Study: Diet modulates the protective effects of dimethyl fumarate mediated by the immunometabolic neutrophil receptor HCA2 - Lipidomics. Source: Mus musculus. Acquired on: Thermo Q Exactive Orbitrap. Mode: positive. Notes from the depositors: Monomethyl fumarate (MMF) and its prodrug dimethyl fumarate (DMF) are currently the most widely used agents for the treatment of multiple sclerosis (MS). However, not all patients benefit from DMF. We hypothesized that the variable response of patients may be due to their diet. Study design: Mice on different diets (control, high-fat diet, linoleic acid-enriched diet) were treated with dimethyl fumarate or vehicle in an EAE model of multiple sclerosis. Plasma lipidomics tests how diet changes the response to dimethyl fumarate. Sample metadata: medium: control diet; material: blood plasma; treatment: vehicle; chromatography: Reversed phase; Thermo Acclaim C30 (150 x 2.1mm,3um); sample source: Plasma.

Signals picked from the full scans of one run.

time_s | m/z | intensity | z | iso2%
776 | 1452.1729 | 6.4e6 | 1 | 53
776 | 1204.4025 | 5.3e6 | 2 | -
776 | 1215.9306 | 4.0e6 | 2 | -
776 | 1598.7122 | 3.0e6 | 1 | -
776 | 1609.7353 | 2.3e6 | 2 | -
776 | 849.6210 | 2.2e6 | - | -
776 | 780.5907 | 2.1e6 | 1 | -
776 | 811.1003 | 1.7e6 | - | -
776 | 1622.7633 | 1.6e6 | - | -
776 | 1625.2235 | 1.5e6 | 1 | 43
776 | 799.6062 | 1.4e6 | 2 | -
776 | 1644.7282 | 1.4e6 | - | -
776 | 990.7058 | 1.2e6 | 1 | 65
776 | 847.6643 | 1.1e6 | - | -
776 | 1615.2394 | 1.1e6 | - | -
776 | 1238.3979 | 1.0e6 | 2 | -
776 | 1612.2498 | 9.6e5 | - | -
776 | 1589.2328 | 9.5e5 | - | -
776 | 1582.2198 | 8.9e5 | 1 | 88
776 | 788.4763 | 8.8e5 | - | -
776 | 1734.1760 | 8.6e5 | - | -
776 | 1679.2204 | 8.3e5 | - | -
776 | 1655.7575 | 7.6e5 | - | -
776 | 1637.2248 | 7.4e5 | - | -
776 | 1283.9166 | 7.0e5 | 2 | -
776 | 1318.4108 | 5.5e5 | - | -
776 | 1306.8890 | 4.9e5 | 2 | -
779 | 1666.1950 | 2.7e6 | 1 | 59
779 | 1689.2461 | 1.8e6 | 1 | 39
779 | 1227.4542 | 1.8e6 | 2 | -
779 | 822.1241 | 1.7e6 | 1 | -
779 | 1249.9255 | 1.7e6 | 2 | -
779 | 1644.3198 | 1.6e6 | 1 | -
779 | 1261.9504 | 1.1e6 | - | -
779 | 1652.2431 | 7.4e5 | 1 | -
779 | 1674.2244 | 5.6e5 | - | -
779 | 867.6540 | 4.7e5 | - | -
782 | 901.6377 | 4.9e6 | 1 | 13
782 | 742.6107 | 1.9e6 | 1 | -
782 | 895.5772 | 1.8e6 | 1 | -
782 | 892.6031 | 1.1e6 | 1 | -
782 | 918.6237 | 5.7e5 | - | -
782 | 870.5603 | 4.6e5 | - | -
782 | 817.6782 | 4.1e5 | - | -
782 | 660.5573 | 3.4e5 | - | -
785 | 946.5738 | 2.2e6 | 1 | -
785 | 1014.5624 | 1.2e6 | 1 | -
785 | 969.6259 | 1.2e6 | 1 | -
785 | 868.5548 | 9.9e5 | - | -
785 | 1082.5480 | 7.4e5 | 1 | -
785 | 1037.6129 | 6.1e5 | 1 | -
785 | 876.5710 | 3.8e5 | 1 | -
785 | 960.5933 | 3.2e5 | 1 | -
785 | 922.6139 | 3.0e5 | - | -
789 | 686.5735 | 1.6e6 | 1 | -
789 | 1479.1344 | 1.1e6 | 1 | 50
789 | 734.6062 | 9.0e5 | - | -
789 | 712.5877 | 6.9e5 | - | -
789 | 803.6638 | 6.2e5 | - | -
789 | 1505.1508 | 6.1e5 | 1 | -
789 | 764.6416 | 5.5e5 | 1 | -
789 | 1593.2417 | 4.7e5 | - | -
789 | 695.5628 | 3.8e5 | - | -
789 | 782.6553 | 3.7e5 | 1 | -
789 | 602.5874 | 3.2e5 | - | -
791 | 691.5282 | 3.3e6 | 1 | 10
791 | 717.5440 | 1.2e6 | 1 | -
791 | 1483.9095 | 7.9e5 | 1 | 48
791 | 929.7328 | 7.5e5 | 1 | -
791 | 1455.1339 | 5.7e5 | - | -
791 | 1504.8881 | 5.4e5 | 1 | 83
791 | 1499.9319 | 4.6e5 | 1 | 95
791 | 720.5549 | 4.5e5 | - | -
791 | 1189.7920 | 4.5e5 | 1 | -
791 | 1519.1867 | 4.3e5 | - | -
791 | 884.5757 | 4.2e5 | 1 | -
791 | 1167.8115 | 3.7e5 | - | -
791 | 707.5018 | 3.3e5 | - | -
791 | 664.5776 | 2.6e5 | - | -
791 | 906.5602 | 2.5e5 | - | -
795 | 730.5756 | 7.0e6 | 1 | 11
795 | 860.6142 | 6.7e6 | 1 | -
795 | 904.6022 | 4.0e6 | 1 | 15
795 | 589.5560 | 3.0e6 | 1 | 9
795 | 752.5581 | 1.8e6 | 1 | -
795 | 928.6023 | 8.6e5 | 1 | -
795 | 774.5406 | 8.3e5 | 1 | -
795 | 852.5863 | 7.4e5 | - | -
795 | 1421.2043 | 5.7e5 | 1 | -
795 | 921.5931 | 5.0e5 | - | -
795 | 894.5685 | 3.4e5 | - | -
795 | 842.5263 | 3.3e5 | - | -
795 | 804.5530 | 3.1e5 | - | -
795 | 1628.2558 | 2.7e5 | 1 | -
795 | 910.5139 | 2.6e5 | - | -
795 | 873.6841 | 2.3e5 | - | -
798 | 807.6362 | 9.6e6 | 1 | 14
798 | 605.5852 | 6.9e6 | 1 | 10
798 | 698.2558 | 3.6e6 | 1 | 49
798 | 1398.1501 | 2.6e6 | 1 | 43
798 | 778.6189 | 2.5e6 | 1 | -
798 | 1197.0865 | 2.2e6 | - | -
798 | 626.5143 | 2.0e6 | 1 | -
798 | 1424.1640 | 1.8e6 | 1 | 49
798 | 778.5768 | 1.8e6 | 1 | -
798 | 823.6402 | 1.3e6 | - | -
798 | 875.6239 | 1.2e6 | 1 | -
798 | 738.6250 | 1.1e6 | 1 | -
798 | 569.5414 | 1.1e6 | - | -
798 | 756.6360 | 9.2e5 | 1 | -
798 | 346.3332 | 9.2e5 | - | -
798 | 1229.0637 | 8.7e5 | 1 | -
798 | 678.5284 | 7.5e5 | 1 | -
798 | 299.2580 | 7.0e5 | - | -
798 | 814.5529 | 6.6e5 | 1 | -
798 | 760.6227 | 6.2e5 | 1 | -
798 | 844.6186 | 5.6e5 | 1 | -
798 | 1396.1963 | 5.6e5 | - | -
798 | 968.7129 | 5.2e5 | 1 | -
798 | 604.5786 | 4.7e5 | - | -
798 | 772.5873 | 4.5e5 | 1 | -
798 | 973.5936 | 4.1e5 | - | -
798 | 800.5604 | 3.9e5 | - | -
798 | 943.6127 | 3.9e5 | - | -
798 | 576.5714 | 3.8e5 | - | -
798 | 588.5578 | 3.3e5 | - | -
798 | 1011.5985 | 2.8e5 | - | -
798 | 815.5739 | 2.4e5 | - | -
801 | 746.5714 | 5.0e6 | 1 | 10
801 | 609.5345 | 3.7e6 | - | -
801 | 798.6382 | 3.4e6 | 1 | -
801 | 605.5516 | 2.5e6 | 1 | 8
801 | 780.6285 | 1.5e6 | - | -
801 | 768.5537 | 1.1e6 | 1 | -
801 | 1255.0796 | 7.6e5 | 1 | 33
801 | 790.5368 | 6.6e5 | 1 | -
801 | 837.6823 | 5.9e5 | - | -
801 | 821.6223 | 4.3e5 | - | -
801 | 633.6163 | 4.2e5 | - | -
801 | 900.6854 | 3.2e5 | 1 | -
801 | 858.5234 | 3.0e5 | 1 | -
801 | 926.5105 | 2.4e5 | - | -
804 | 667.5285 | 7.8e6 | 1 | 11
804 | 662.5734 | 1.8e6 | 1 | -
804 | 603.4974 | 1.5e6 | 1 | -
804 | 890.6653 | 1.2e6 | 1 | 18
804 | 627.5367 | 8.2e5 | 1 | -
804 | 645.5462 | 7.3e5 | 1 | -
804 | 1191.0490 | 5.9e5 | 1 | 27
804 | 683.5030 | 4.4e5 | 1 | -
804 | 563.5042 | 2.9e5 | - | -
804 | 666.5802 | 2.5e5 | - | -
804 | 912.6478 | 2.1e5 | - | -
807 | 942.6973 | 1.0e6 | 1 | 18
807 | 1470.9088 | 7.7e5 | 1 | 41
807 | 641.5879 | 6.9e5 | 1 | -
807 | 792.5921 | 6.6e5 | 1 | -
807 | 1492.8885 | 4.9e5 | 1 | -
807 | 1487.9350 | 3.7e5 | 1 | 39
807 | 1458.9068 | 2.2e5 | 1 | 43
809 | 830.6495 | 7.6e6 | 1 | 15
809 | 824.6535 | 4.4e6 | 1 | 12
809 | 790.6581 | 1.7e6 | 1 | 15
809 | 808.6696 | 1.6e6 | 1 | 12
809 | 628.6045 | 9.7e5 | 1 | -
809 | 1337.8707 | 3.0e5 | 1 | -
809 | 1359.8523 | 2.5e5 | 1 | -
811 | 1496.9236 | 4.9e5 | 1 | 36
811 | 1518.9073 | 3.5e5 | 1 | 42
813 | 872.6546 | 2.5e6 | 1 | -
813 | 629.5135 | 1.8e6 | 1 | 10
813 | 850.6697 | 1.4e6 | - | -
813 | 548.5053 | 4.5e5 | 1 | -
813 | 894.6378 | 4.0e5 | 1 | -
813 | 589.5207 | 3.7e5 | 1 | -
813 | 553.4608 | 3.6e5 | 1 | -
813 | 624.5583 | 2.8e5 | 1 | -
813 | 569.4350 | 2.5e5 | - | -
816 | 765.5624 | 6.6e5 | - | -
818 | 766.5749 | 6.0e5 | 1 | -
818 | 1040.5799 | 4.4e5 | 1 | 21
818 | 1108.5681 | 3.1e5 | 1 | 27
818 | 806.6088 | 2.6e5 | - | -
818 | 990.7463 | 2.2e5 | 1 | -
820 | 565.5681 | 1.8e6 | 1 | 9
820 | 587.5499 | 9.9e5 | 1 | -
820 | 972.5919 | 7.4e5 | - | -
820 | 881.6405 | 5.1e5 | 1 | 16
820 | 864.6126 | 4.6e5 | 1 | -
820 | 886.5945 | 4.3e5 | 1 | -
820 | 761.6556 | 3.6e5 | 1 | -
820 | 908.5775 | 3.5e5 | 1 | -
820 | 1176.5551 | 2.2e5 | 1 | -
823 | 665.5885 | 1.2e6 | 1 | 13
823 | 810.6396 | 8.6e5 | - | -
823 | 852.6469 | 5.1e5 | 1 | -
823 | 796.5871 | 2.9e5 | 1 | -
825 | 831.6956 | 2.4e6 | 1 | 14
825 | 853.6822 | 7.3e5 | 1 | -
825 | 882.5610 | 3.5e5 | 1 | -
825 | 936.6084 | 2.6e5 | 1 | -
827 | 846.6380 | 1.2e7 | 1 | -
827 | 868.6203 | 2.4e6 | 1 | 17
827 | 889.6401 | 1.7e6 | 1 | 12
827 | 639.5720 | 6.0e5 | 1 | -
827 | 855.6234 | 5.1e5 | 1 | -
827 | 860.5783 | 5.1e5 | 1 | -
827 | 957.6279 | 4.7e5 | 1 | 17
827 | 805.6384 | 4.5e5 | - | -
827 | 1025.6158 | 3.9e5 | 1 | -
827 | 730.6124 | 3.1e5 | - | -
827 | 1093.6032 | 2.7e5 | 1 | -
827 | 782.6556 | 2.5e5 | - | -
827 | 1176.2436 | 2.4e5 | 2 | -
827 | 764.6420 | 2.3e5 | 1 | -
827 | 903.6564 | 2.1e5 | 1 | -
831 | 821.6513 | 1.2e7 | 1 | 13
831 | 1492.8885 | 8.9e6 | 1 | 39
831 | 1487.9341 | 7.0e6 | 1 | 39
831 | 1514.8698 | 1.7e6 | 1 | 36
831 | 768.9304 | 1.5e6 | 2 | -
831 | 1582.8586 | 8.3e5 | 1 | 34
831 | 931.7006 | 6.5e5 | 1 | -
831 | 756.5916 | 5.9e5 | 1 | -
831 | 1515.3724 | 5.8e5 | 2 | -
831 | 1452.8951 | 4.7e5 | 1 | 62
831 | 1168.2623 | 3.1e5 | 2 | -
831 | 1503.8776 | 2.9e5 | 2 | -
831 | 1517.8792 | 2.6e5 | - | -
831 | 1650.8446 | 2.5e5 | 1 | 34
831 | 1572.8268 | 2.2e5 | 1 | 80
831 | 986.7151 | 2.1e5 | 1 | -
831 | 1267.8268 | 2.1e5 | - | -
833 | 682.6357 | 1.1e6 | 1 | -
833 | 844.6884 | 9.6e5 | 1 | 11
833 | 835.6671 | 8.0e5 | 1 | 9
833 | 879.6686 | 3.9e5 | 1 | -
833 | 964.7306 | 2.7e5 | 1 | -
833 | 717.5433 | 2.6e5 | 1 | -
833 | 1599.8484 | 2.4e5 | 1 | -
833 | 634.5755 | 2.4e5 | - | -
836 | 918.6957 | 2.9e5 | 1 | -
836 | 1197.7987 | 2.8e5 | 1 | -
838 | 667.5287 | 3.2e6 | 1 | 11
838 | 629.5130 | 1.6e6 | 1 | 11
838 | 691.5296 | 9.3e5 | 1 | -
838 | 662.5735 | 7.4e5 | - | -
838 | 944.7130 | 3.5e5 | 1 | -
838 | 645.5466 | 3.1e5 | 1 | -
838 | 589.5197 | 3.0e5 | 1 | -
838 | 756.6277 | 3.0e5 | 1 | -
838 | 624.5575 | 2.7e5 | 1 | -
838 | 591.5723 | 2.7e5 | 1 | -
839 | 776.6186 | 3.8e6 | 1 | 13
839 | 693.5445 | 3.7e6 | 1 | 12
839 | 780.5926 | 2.3e6 | 1 | 11
839 | 830.6077 | 1.3e6 | 1 | -
839 | 1010.7237 | 1.1e6 | 1 | 24
839 | 805.6811 | 8.8e5 | 1 | 17
839 | 655.5289 | 6.8e5 | 1 | 16
839 | 798.6007 | 6.0e5 | 1 | -
839 | 802.5783 | 5.8e5 | 1 | -
839 | 896.6521 | 3.6e5 | 1 | -
839 | 627.5361 | 3.0e5 | - | -
839 | 653.5522 | 2.7e5 | 1 | -
842 | 688.5894 | 9.9e5 | 1 | 16
842 | 829.6815 | 8.1e5 | 1 | -
842 | 671.5627 | 6.6e5 | 1 | -
842 | 824.5581 | 4.1e5 | 1 | -
842 | 709.5187 | 3.4e5 | 1 | -
845 | 825.6568 | 2.3e6 | 1 | 14
845 | 874.6699 | 2.1e6 | 1 | -
845 | 768.5924 | 7.6e5 | 1 | -
846 | 773.6557 | 6.8e6 | 1 | 14
846 | 795.6380 | 1.6e6 | 1 | 11
846 | 786.6389 | 5.5e5 | 1 | -
846 | 656.6205 | 5.4e5 | 1 | -
849 | 506.5304 | 6.3e5 | 1 | -
849 | 809.6796 | 2.1e5 | 1 | -
851 | 840.6494 | 3.6e6 | 1 | 15
851 | 824.6157 | 2.3e6 | 1 | -
851 | 826.5719 | 1.9e6 | 1 | -
851 | 848.5575 | 1.5e6 | 1 | -
851 | 825.6859 | 1.4e6 | 1 | 18
851 | 892.6027 | 7.1e5 | 1 | 11
851 | 862.6309 | 5.3e5 | - | -
851 | 984.5306 | 5.2e5 | 1 | -
851 | 864.6505 | 4.8e5 | 1 | -
851 | 664.5760 | 2.9e5 | - | -
851 | 1120.5045 | 2.2e5 | 1 | -
854 | 804.5915 | 8.8e6 | 1 | -
854 | 870.6351 | 2.2e6 | 1 | -
854 | 888.6459 | 7.2e5 | - | -
854 | 916.5431 | 7.1e5 | 1 | -
854 | 938.6224 | 3.6e5 | 1 | -
854 | 1052.5177 | 2.9e5 | 1 | 20
854 | 807.6029 | 2.6e5 | - | -
854 | 847.6702 | 2.6e5 | - | -
854 | 956.6333 | 2.3e5 | - | -
856 | 866.6635 | 4.6e6 | 1 | 18
856 | 857.6379 | 6.1e5 | 1 | -
856 | 840.6114 | 5.9e5 | 1 | -
856 | 884.5752 | 5.7e5 | 1 | -
856 | 862.5927 | 5.6e5 | 1 | -
856 | 952.5623 | 2.1e5 | 1 | -
858 | 818.6448 | 2.0e6 | 1 | 14
858 | 878.6597 | 2.8e5 | - | -
861 | 900.6837 | 9.8e5 | 1 | 22
861 | 778.6558 | 4.4e5 | 1 | -
861 | 796.6695 | 3.5e5 | 1 | -
861 | 874.2652 | 3.1e5 | 1 | 53
861 | 1203.8061 | 2.6e5 | - | -
861 | 873.2670 | 2.4e5 | - | -
861 | 648.6282 | 2.3e5 | - | -
862 | 828.6923 | 1.0e6 | 1 | -
862 | 666.6391 | 1.0e6 | 1 | -
862 | 936.7020 | 3.3e5 | - | -
862 | 1181.8238 | 3.2e5 | 1 | -
862 | 912.6061 | 2.3e5 | 1 | -
862 | 804.6685 | 2.2e5 | - | -
865 | 1078.9731 | 1.1e7 | 1 | 29
865 | 569.4321 | 9.7e6 | 1 | 9
865 | 531.4769 | 8.8e6 | 1 | 6
865 | 822.6352 | 8.3e6 | 1 | -
865 | 782.6046 | 7.9e6 | 1 | 14
865 | 1083.9283 | 5.5e6 | 1 | 29
865 | 641.5864 | 2.4e6 | 1 | 16
865 | 576.5343 | 2.3e6 | 1 | -
865 | 832.6200 | 1.1e6 | 1 | -
865 | 844.6184 | 7.5e5 | 1 | -
865 | 479.4090 | 7.2e5 | 1 | -
865 | 685.5489 | 6.4e5 | 1 | -
865 | 1099.9020 | 4.8e5 | 1 | -
865 | 704.5577 | 4.3e5 | - | -
865 | 664.4557 | 4.0e5 | 1 | -
865 | 894.5552 | 3.8e5 | 1 | -
865 | 962.5432 | 3.7e5 | - | -
865 | 359.3295 | 2.7e5 | - | -
867 | 591.4947 | 9.5e6 | 1 | 8
867 | 1121.9644 | 1.4e6 | 1 | -
867 | 535.4716 | 8.8e5 | 1 | -
867 | 492.4410 | 8.1e5 | 1 | -
867 | 744.5898 | 6.5e5 | 1 | -
867 | 586.5403 | 6.3e5 | - | -
867 | 793.6330 | 4.6e5 | - | -
867 | 401.3407 | 3.6e5 | - | -
867 | 962.7191 | 2.9e5 | 1 | -
867 | 712.4888 | 2.1e5 | - | -
871 | 986.7198 | 8.1e6 | 1 | 24
871 | 748.6206 | 5.8e6 | 1 | 12
871 | 1147.9806 | 4.2e6 | 1 | 36
871 | 821.6495 | 4.0e6 | - | -
871 | 640.6223 | 1.5e6 | 1 | -
871 | 1186.0174 | 1.4e6 | 1 | -
871 | 1506.9007 | 1.0e6 | - | -
871 | 889.6385 | 1.0e6 | 1 | -
871 | 1008.7009 | 8.6e5 | 1 | -
871 | 756.5894 | 6.2e5 | 1 | -
871 | 752.6390 | 5.7e5 | 1 | -
871 | 770.6470 | 5.3e5 | - | -
871 | 256.2997 | 3.8e5 | - | -
871 | 774.5385 | 3.8e5 | - | -
871 | 957.6259 | 3.6e5 | 1 | -
871 | 688.5865 | 3.6e5 | - | -
871 | 1025.6128 | 3.4e5 | 1 | -
871 | 1030.6842 | 3.2e5 | - | -
871 | 690.5076 | 2.9e5 | 1 | -
871 | 1093.6001 | 2.5e5 | - | -
874 | 1212.0335 | 1.2e7 | 1 | 34
874 | 313.2729 | 2.5e6 | 1 | -
874 | 730.5734 | 2.5e6 | 1 | -
874 | 633.4847 | 2.1e6 | 1 | -
874 | 662.5709 | 1.9e6 | 1 | -
874 | 933.7137 | 1.8e6 | 1 | 25
874 | 685.4979 | 1.2e6 | 1 | -
874 | 595.5287 | 8.4e5 | - | -
874 | 627.5336 | 7.1e5 | - | -
874 | 693.5421 | 5.6e5 | - | -
874 | 752.5565 | 5.3e5 | 1 | -
874 | 753.4851 | 3.5e5 | - | -
874 | 834.6384 | 2.6e5 | - | -
874 | 864.6055 | 2.4e5 | - | -
874 | 589.5546 | 2.2e5 | 1 | -
877 | 339.2886 | 6.2e6 | 1 | -
877 | 667.5261 | 5.5e6 | 1 | 11
877 | 828.5866 | 3.6e6 | 1 | 14
877 | 665.5857 | 2.4e6 | - | -
877 | 850.5697 | 1.9e6 | 1 | -
877 | 617.5829 | 1.3e6 | 1 | -
877 | 719.5571 | 1.1e6 | 1 | -
877 | 854.6590 | 8.0e5 | 1 | -
877 | 1174.9993 | 8.0e5 | - | -
877 | 972.7336 | 7.6e5 | 1 | -
877 | 816.6096 | 6.5e5 | - | -
877 | 918.5561 | 5.8e5 | - | -
877 | 986.5449 | 5.2e5 | - | -
877 | 714.6016 | 5.0e5 | - | -
877 | 838.5912 | 3.7e5 | 1 | -
877 | 697.5752 | 3.4e5 | - | -
880 | 774.6359 | 1.1e7 | 1 | 13
